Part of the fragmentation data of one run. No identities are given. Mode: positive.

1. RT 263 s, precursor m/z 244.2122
[226.200,10000] / [227.185,5103] / [95.056,4036] / [109.074,1565] / [85.070,1128] / [81.039,653] / [129.045,625] / [187.009,522] / [244.213,522] / [183.153,508] / [128.036,470] / [79.024,414] / [169.002,414] / [98.030,376] / [67.020,371] / [152.998,367] / [84.926,357] / [83.057,338]

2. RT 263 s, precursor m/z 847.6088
[847.608,10000] / [707.485,1583] / [845.591,1427] / [708.494,695] / [511.372,495] / [294.157,416] / [452.294,398] / [416.276,395] / [434.284,262] / [278.195,199] / [709.490,194] / [116.044,193] / [589.244,184] / [830.594,169] / [278.159,165] / [453.297,148] / [295.157,135] / [829.612,120]

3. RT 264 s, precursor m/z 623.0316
[623.031,10000] / [540.004,8198] / [477.986,3047] / [558.013,2517] / [475.990,1820] / [455.983,1613] / [393.963,1421] / [415.966,1148] / [413.971,1071] / [331.943,799] / [541.006,795] / [278.196,586] / [457.980,580] / [351.950,579] / [289.930,509] / [291.927,380] / [353.948,361] / [333.941,348]

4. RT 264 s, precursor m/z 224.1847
[95.058,10000] / [81.040,9351] / [109.074,5166] / [133.077,3689] / [93.041,3501] / [91.026,3347] / [105.042,2920] / [119.060,2913] / [147.094,2101] / [79.025,2050] / [67.023,1281] / [107.059,1255] / [109.040,1204] / [70.031,1119] / [83.055,1076] / [69.038,1068] / [123.055,1008] / [224.184,1008]

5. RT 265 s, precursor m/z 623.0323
[623.033,10000] / [540.004,7182] / [477.985,2878] / [558.015,2398] / [475.990,1607] / [393.964,1447] / [455.983,1187] / [541.006,943] / [415.966,881] / [413.971,836] / [331.944,820] / [457.978,448] / [351.952,427] / [289.932,371]

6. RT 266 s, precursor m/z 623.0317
[623.032,10000] / [540.004,8805] / [477.986,3123] / [558.015,2502] / [393.964,1934] / [475.989,1860] / [455.983,1672] / [413.969,1293] / [415.965,1067] / [331.943,1065] / [541.006,1007] / [351.952,706] / [289.931,588] / [457.980,579] / [269.923,425] / [290.915,419] / [478.981,410] / [353.948,377]

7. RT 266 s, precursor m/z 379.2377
[379.239,10000] / [145.077,3130] / [119.059,2705] / [131.061,2375] / [105.043,2355] / [143.061,2180] / [337.188,2090] / [169.078,2069] / [129.046,1942] / [183.097,1685] / [339.181,1642] / [133.076,1572] / [147.093,1531] / [171.095,1488] / [301.207,1405] / [199.094,1390] / [159.097,1370] / [201.111,1362]

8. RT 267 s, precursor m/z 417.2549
[417.254,10000] / [375.207,1616] / [415.240,934] / [357.192,295] / [377.216,247] / [401.258,242] / [415.296,238] / [109.074,228] / [279.141,224] / [359.215,207] / [173.114,196] / [247.117,196] / [299.146,194] / [81.040,169] / [415.193,164] / [99.015,160] / [133.076,158] / [373.184,158]

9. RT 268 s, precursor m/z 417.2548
[417.255,10000] / [375.206,1293] / [415.240,421] / [377.224,341] / [415.295,264] / [119.061,239] / [376.208,228] / [183.099,190] / [375.245,188] / [307.143,160] / [399.248,133] / [192.098,129] / [81.039,118] / [359.214,111] / [146.075,107] / [93.042,105] / [221.089,104] / [339.182,104]

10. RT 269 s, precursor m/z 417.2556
[417.255,10000] / [415.291,1052] / [375.215,822] / [145.082,675] / [376.215,657] / [105.043,613] / [119.059,551] / [217.062,546] / [229.058,511] / [95.056,502] / [377.222,453] / [296.188,413] / [415.250,395] / [130.977,382] / [173.113,360] / [173.074,351] / [240.085,346] / [97.075,342]

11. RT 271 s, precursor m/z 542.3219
[184.054,10000] / [104.080,2147] / [542.321,1761] / [124.975,648] / [185.057,562] / [524.309,501] / [86.067,376]

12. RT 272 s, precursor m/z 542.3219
[184.054,10000] / [104.080,2391] / [542.322,1282] / [124.975,687] / [185.057,598] / [86.067,544] / [524.310,392]

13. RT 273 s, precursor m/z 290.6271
[184.055,10000] / [104.080,7144] / [112.965,3530] / [180.938,2893] / [198.949,2401] / [192.939,2220] / [162.926,2052] / [130.977,1991] / [210.951,1788] / [124.974,1516] / [216.962,1460] / [228.961,1395] / [240.082,1309] / [154.920,1235] / [86.067,1136] / [131.061,1136] / [136.906,1110] / [117.047,1028]

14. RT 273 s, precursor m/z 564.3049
[505.229,10000] / [104.079,4241] / [506.232,3242] / [146.959,2585] / [561.404,978] / [564.297,743] / [507.235,680] / [561.365,586] / [381.228,580] / [547.354,539] / [359.251,497] / [562.380,473] / [508.238,384] / [184.056,376] / [86.068,356] / [105.042,337] / [121.076,293] / [105.083,279]

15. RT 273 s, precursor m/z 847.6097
[847.609,10000] / [829.598,696] / [452.300,460] / [511.375,390] / [830.605,285] / [434.284,263] / [294.161,249] / [168.080,208] / [416.276,176] / [740.690,171] / [140.082,154] / [301.206,153] / [116.046,134] / [283.195,127] / [659.535,122] / [512.377,118] / [695.560,114] / [151.089,111]

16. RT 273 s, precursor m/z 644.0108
[561.206,10000] / [561.707,9785] / [547.190,8052] / [229.985,6724] / [547.692,4734] / [562.210,3552] / [388.028,3115] / [641.252,2527] / [548.193,2505] / [640.749,2456] / [227.985,1757] / [641.748,1677] / [562.713,1202] / [503.164,1149] / [502.662,1074] / [552.203,1067] / [309.143,1014] / [230.988,908]

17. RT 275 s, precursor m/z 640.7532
[561.205,10000] / [560.206,8418] / [561.706,5825] / [560.707,4358] / [640.754,2837] / [562.204,2012] / [227.986,1605] / [229.983,1455] / [547.189,1326] / [552.200,1044] / [386.031,979] / [551.203,977] / [546.194,928] / [383.171,786] / [388.029,762] / [562.710,740] / [551.701,693] / [501.665,650]

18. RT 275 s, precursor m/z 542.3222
[184.054,10000] / [104.080,2118] / [542.321,1710] / [185.057,645] / [124.973,487] / [524.313,419] / [86.067,409] / [258.094,286] / [481.228,220]

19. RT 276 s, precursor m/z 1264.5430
[1264.539,10000] / [1262.545,6479] / [1105.447,1205] / [1103.455,1055] / [1104.453,724] / [1106.455,675] / [140.083,463] / [644.015,410] / [1107.463,402] / [334.165,366] / [200.943,331] / [1244.525,331] / [308.148,327] / [1077.401,327] / [436.230,322] / [420.193,313] / [534.203,313] / [1246.550,313]

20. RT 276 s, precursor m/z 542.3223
[184.054,10000] / [104.080,2491] / [542.321,1581] / [524.309,831] / [86.067,826] / [124.977,764] / [185.058,711] / [105.084,284] / [117.043,231]

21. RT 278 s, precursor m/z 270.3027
[270.302,10000] / [186.202,2971] / [184.188,384] / [187.205,370] / [102.099,137] / [100.083,125] / [226.236,107] / [109.037,82] / [114.104,74] / [92.031,70] / [268.249,62] / [119.058,61]

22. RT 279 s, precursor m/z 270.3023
[270.302,10000] / [186.203,2939] / [102.101,316] / [187.206,279] / [184.187,245] / [148.063,74] / [105.043,73] / [174.884,68] / [168.996,60]

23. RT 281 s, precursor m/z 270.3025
[270.303,10000] / [186.203,3313] / [102.099,345] / [184.185,252] / [187.206,174] / [107.061,138] / [84.930,127] / [97.963,119] / [145.083,105] / [226.237,99] / [133.945,98] / [172.101,79] / [119.060,78] / [160.903,76] / [117.975,73] / [135.091,73] / [144.905,72] / [130.979,70]

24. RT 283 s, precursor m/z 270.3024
[270.302,10000] / [186.203,3206] / [97.964,682] / [130.976,567] / [187.204,534] / [132.904,433] / [184.187,424] / [104.029,396] / [154.966,387] / [133.947,345] / [84.931,341] / [153.994,336] / [147.093,313]

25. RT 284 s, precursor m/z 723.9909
[324.181,10000] / [580.368,3411] / [265.140,2520] / [325.186,2244] / [467.283,1737] / [603.472,1609] / [462.388,1569] / [595.346,1549] / [206.100,1489] / [196.116,1433] / [621.485,1425] / [581.369,1091] / [596.349,1071] / [604.487,1071] / [243.156,1039] / [307.153,798] / [276.109,790] / [491.391,787]

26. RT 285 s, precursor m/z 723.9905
[324.180,10000] / [580.369,5186] / [196.116,3345] / [467.283,2815] / [621.483,2759] / [265.142,2448] / [453.266,1791] / [121.038,1699] / [462.388,1672] / [490.383,1603] / [307.153,1484] / [603.470,1484] / [197.114,1388] / [276.111,1340] / [206.101,1217] / [356.208,1165] / [595.346,1112] / [622.489,1033]

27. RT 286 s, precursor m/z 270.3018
[270.302,10000] / [186.203,3694] / [130.976,451] / [97.963,421] / [187.204,415] / [84.931,320] / [117.972,269] / [184.185,269] / [226.236,266] / [206.912,203]

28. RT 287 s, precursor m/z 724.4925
[324.181,10000] / [265.138,2964] / [196.113,2661] / [462.390,2537] / [86.068,2474] / [580.369,2142] / [325.188,2129] / [490.381,1727] / [356.208,1680] / [197.111,1631] / [467.284,1493] / [453.270,1459] / [508.395,1417] / [603.473,1396] / [307.158,1299] / [243.156,1272] / [621.481,1257] / [604.478,1044]

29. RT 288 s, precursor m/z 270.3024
[270.301,10000] / [186.203,2861] / [226.236,686] / [102.101,584] / [187.210,468] / [125.068,371] / [97.040,366] / [173.112,357] / [166.998,334] / [97.964,320] / [160.896,311]

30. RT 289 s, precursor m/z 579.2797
[353.256,10000] / [354.260,1967] / [579.280,1416] / [230.977,841] / [248.988,717] / [341.040,580] / [355.260,300] / [115.011,280] / [445.290,230]

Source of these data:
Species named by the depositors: Rivulariaceae
Mass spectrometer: maXis
Method: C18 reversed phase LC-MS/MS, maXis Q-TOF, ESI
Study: Cyanobacteria extracts and fractions - LC-MSMS
